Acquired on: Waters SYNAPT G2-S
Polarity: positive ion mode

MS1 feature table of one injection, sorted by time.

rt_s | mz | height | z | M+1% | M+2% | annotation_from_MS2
145 | 130.066 | 1.8e4 | - | - | - |
145 | 342.190 | 1.3e4 | - | - | - |
145 | 183.101 | 5.1e3 | - | - | - |
145 | 147.044 | 4.5e3 | - | - | - |
145 | 285.130 | 4.3e3 | - | - | - |
145 | 425.177 | 3.7e3 | - | - | - |
145 | 221.078 | 3.6e3 | - | - | - |
145 | 137.096 | 2.9e3 | - | - | - |
145 | 443.189 | 2.8e3 | - | - | - |
145 | 165.091 | 2.8e3 | - | - | - |
145 | 423.161 | 2.2e3 | 1 | 26 | - |
145 | 167.107 | 1.7e3 | - | - | - |
149 | 283.115 | 4.5e4 | - | - | - |
149 | 389.152 | 1.2e4 | - | - | - |
149 | 199.021 | 5.6e3 | - | - | - |
149 | 229.105 | 5.1e3 | - | - | - |
149 | 350.086 | 4.2e3 | - | - | - |
149 | 316.212 | 3.5e3 | - | - | - |
149 | 189.090 | 2.1e3 | - | - | - |
149 | 161.096 | 1.7e3 | - | - | - |
149 | 469.203 | 1.6e3 | - | - | - |
153 | 302.196 | 3.0e4 | 1 | 17 | - |
153 | 239.089 | 1.3e4 | - | - | - |
153 | 361.121 | 1.2e4 | - | - | - |
153 | 225.110 | 1.1e4 | - | - | - |
153 | 146.060 | 1.1e4 | - | - | - |
153 | 367.135 | 3.3e3 | - | - | - |
157 | 577.183 | 8.0e5 | 1 | 26 | - | C27H33N2O10S+
157 | 130.050 | 2.3e4 | - | - | - |
157 | 369.152 | 1.6e4 | - | - | - |
157 | 260.185 | 6.4e3 | - | - | - |
157 | 135.044 | 4.7e3 | - | - | - |
157 | 269.136 | 3.2e3 | - | - | - |
157 | 149.096 | 1.6e3 | - | - | - |
160 | 328.211 | 1.5e4 | 1 | 17 | - |
160 | 266.101 | 7.4e3 | - | - | - |
160 | 119.086 | 2.3e3 | - | - | - |
165 | 130.066 | 4.1e4 | - | - | - |
165 | 199.021 | 1.4e4 | - | - | - |
165 | 137.060 | 8.3e3 | - | - | - |
165 | 375.087 | 8.0e3 | - | - | - |
165 | 451.193 | 6.6e3 | 1 | 25 | - |
165 | 383.130 | 5.5e3 | - | - | - |
165 | 177.127 | 4.9e3 | - | - | - |
165 | 133.065 | 4.5e3 | - | - | - |
165 | 105.070 | 3.4e3 | - | - | - |
165 | 411.200 | 3.4e3 | - | - | - |
165 | 151.076 | 1.8e3 | - | - | - |
165 | 161.059 | 1.7e3 | - | - | - |
165 | 109.065 | 1.6e3 | - | - | - |
169 | 121.029 | 1.5e4 | - | - | - |
169 | 330.227 | 5.6e3 | - | - | - |
169 | 307.115 | 2.1e3 | - | - | - |
169 | 265.104 | 2.0e3 | - | - | - |
174 | 178.032 | 7.4e4 | 1 | 10 | 4 |
174 | 150.038 | 4.2e4 | 1 | 10 | - |
174 | 480.187 | 1.5e3 | - | - | - |
177 | 375.137 | 3.1e5 | - | - | - |
177 | 279.131 | 3.0e5 | - | - | - |
177 | 257.149 | 2.8e5 | - | - | - |
177 | 455.093 | 2.5e5 | - | - | - |
177 | 477.075 | 1.8e5 | - | - | - |
177 | 130.050 | 2.5e4 | - | - | - |
177 | 344.206 | 2.4e4 | - | - | - |
177 | 272.185 | 1.8e4 | - | - | - |
177 | 147.077 | 1.2e4 | - | - | - |
177 | 427.194 | 9.2e3 | - | - | - |
177 | 111.081 | 5.6e3 | - | - | - |
177 | 133.102 | 3.1e3 | - | - | - |
177 | 120.081 | 2.0e3 | - | - | - |
177 | 471.219 | 1.8e3 | - | - | - |
177 | 194.118 | 1.6e3 | - | - | - |
182 | 345.127 | 5.3e5 | 1 | 17 | - |
182 | 314.084 | 2.7e4 | 1 | 18 | - |
182 | 239.089 | 9.0e3 | - | - | - |
182 | 396.168 | 3.1e3 | - | - | - |
182 | 123.081 | 2.8e3 | - | - | - |
182 | 316.211 | 2.5e3 | - | - | - |
182 | 235.132 | 1.6e3 | - | - | - |
185 | 425.113 | 6.7e3 | - | - | - |
185 | 302.141 | 4.3e3 | - | - | - |
185 | 207.100 | 3.0e3 | - | - | - |
185 | 469.167 | 2.7e3 | - | - | - |
185 | 304.155 | 2.0e3 | - | - | - |
189 | 399.125 | 6.6e3 | - | - | - |
189 | 223.094 | 4.2e3 | - | - | - |
189 | 191.107 | 2.8e3 | - | - | - |
194 | 463.156 | 1.4e4 | - | - | - |
194 | 387.161 | 6.9e3 | - | - | - |
194 | 291.131 | 6.7e3 | - | - | - |
194 | 247.133 | 6.2e3 | - | - | - |
194 | 269.149 | 4.8e3 | - | - | - |
194 | 201.128 | 2.8e3 | - | - | - |
197 | 272.186 | 1.5e4 | - | - | - |
197 | 295.093 | 3.7e3 | - | - | - |
202 | 284.185 | 5.7e4 | - | - | - |
202 | 225.111 | 4.4e3 | - | - | - |
202 | 577.183 | 2.9e3 | - | - | - |
202 | 418.150 | 2.7e3 | - | - | - |
202 | 229.141 | 2.2e3 | - | - | - |
